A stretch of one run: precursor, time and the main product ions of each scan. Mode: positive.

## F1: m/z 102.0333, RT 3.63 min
79.0230 66
79.0792 9
88.0220 100
97.0284 45
100.0296 52

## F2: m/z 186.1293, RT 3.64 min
137.9562 22
145.1053 27
163.1139 84
167.0943 27
168.0198 36
181.1273 45
186.1301 100

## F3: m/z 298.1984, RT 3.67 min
74.9965 20
113.1300 21
125.0298 18
131.1061 24
132.1024 34
173.0483 20
182.9082 23
197.0141 30
219.1743 8
231.0869 22
256.9146 26
257.2493 23
281.0891 26
286.1344 29
295.1119 27
298.1975 100

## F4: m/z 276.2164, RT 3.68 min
95.0876 17
101.0102 15
115.0347 11
122.1040 17
132.0456 16
132.1010 85
133.1100 18
139.1098 12
140.1105 19
150.1170 11
157.0460 12
165.1000 16
171.1400 46
172.0638 7
172.1473 13
173.1608 13
195.0684 12
197.1146 25
199.0928 15
203.0903 14
203.1102 20
212.2082 17
213.0797 18
229.0533 21
229.1358 12
231.0870 11
239.1403 11
247.0752 9
249.1058 22
257.0740 12
258.0503 7
272.7493 15
276.2176 100

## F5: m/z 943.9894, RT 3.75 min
145.0454 34
195.1378 44
351.2584 26
395.0731 22
409.7724 34
425.2648 36
432.0437 22
519.1155 30
525.1527 28
554.0496 30
590.2950 41
595.7365 28
596.6976 24
604.9328 31
652.9612 41
653.0272 13
687.3155 26
691.9305 18
725.1874 25
738.8709 30
743.3846 34
760.6937 39
767.2216 24
771.1196 28
773.4289 38
802.4795 19
804.9481 19
842.8353 31
849.9724 31
881.4226 23
892.2448 24
906.6852 19
943.9966 100

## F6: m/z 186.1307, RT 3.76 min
77.0086 30
85.9546 40
97.9862 34
105.0336 32
108.0459 34
114.9515 26
126.0008 42
127.0924 31
145.1087 38
146.1008 38
153.0625 10
161.9704 39
163.1150 100
164.1078 25
166.9905 38
181.1221 39
186.1271 47

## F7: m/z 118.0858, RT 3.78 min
107.9199 12
118.0871 100

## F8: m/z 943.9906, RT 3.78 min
213.1098 26
286.0538 30
345.8029 22
347.8688 21
359.2622 38
367.9468 12
495.9845 23
524.7339 18
575.1691 16
594.0688 16
650.7485 16
685.0974 22
705.7631 23
727.1057 20
749.6749 38
758.2780 10
764.4711 39
828.2855 22
837.2006 16
848.1017 22
883.2360 19
897.1927 10
941.0546 15
943.9911 100

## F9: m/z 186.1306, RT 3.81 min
99.0102 41
114.9558 35
118.0716 35
123.1236 34
125.9875 28
126.9757 39
145.0023 36
145.1046 29
146.1057 37
151.0758 41
162.0338 50
162.0717 39
163.1133 100
165.1154 33
181.1213 38
186.1270 88

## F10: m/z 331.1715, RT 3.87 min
105.0356 43
117.9981 38
149.0611 100
161.9907 45
197.1257 48
198.0786 41
199.1693 72
200.1770 52
201.0809 27
212.9212 39
229.1177 48
235.0841 40
269.1496 39
279.0064 39
279.0961 11
289.0675 31
295.7679 15
303.1885 28
304.1065 34
315.2098 40
331.1741 30

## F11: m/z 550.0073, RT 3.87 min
173.0797 10
224.1020 37
246.9220 37
252.2770 43
252.8046 31
256.9624 33
268.1590 47
290.0045 36
293.1718 17
309.0284 40
311.1849 41
321.9266 43
331.1734 33
341.8510 43
350.9753 31
351.9705 38
352.3174 24
403.0954 42
416.8980 23
429.8812 5
441.2367 35
453.9128 48
454.9680 37
491.2759 39
496.4834 58
500.9999 29
519.5052 41
520.6976 24
526.0323 32
526.2832 52
526.4930 47
527.4970 52
529.0048 42
531.4998 77
540.5083 100

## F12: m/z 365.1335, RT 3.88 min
80.9446 26
89.0696 35
115.0773 38
162.9079 20
179.9812 46
202.9968 38
213.1214 54
251.9740 31
267.0371 21
275.0820 31
284.1671 29
296.1167 32
323.2585 26
324.1813 30
342.9215 25
346.7572 15
349.1825 27
365.1323 100

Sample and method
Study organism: Homo sapiens
MS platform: maXis
Method: UPLC-Q-TOF maXis positive mode
Material: personal beauty product
Project: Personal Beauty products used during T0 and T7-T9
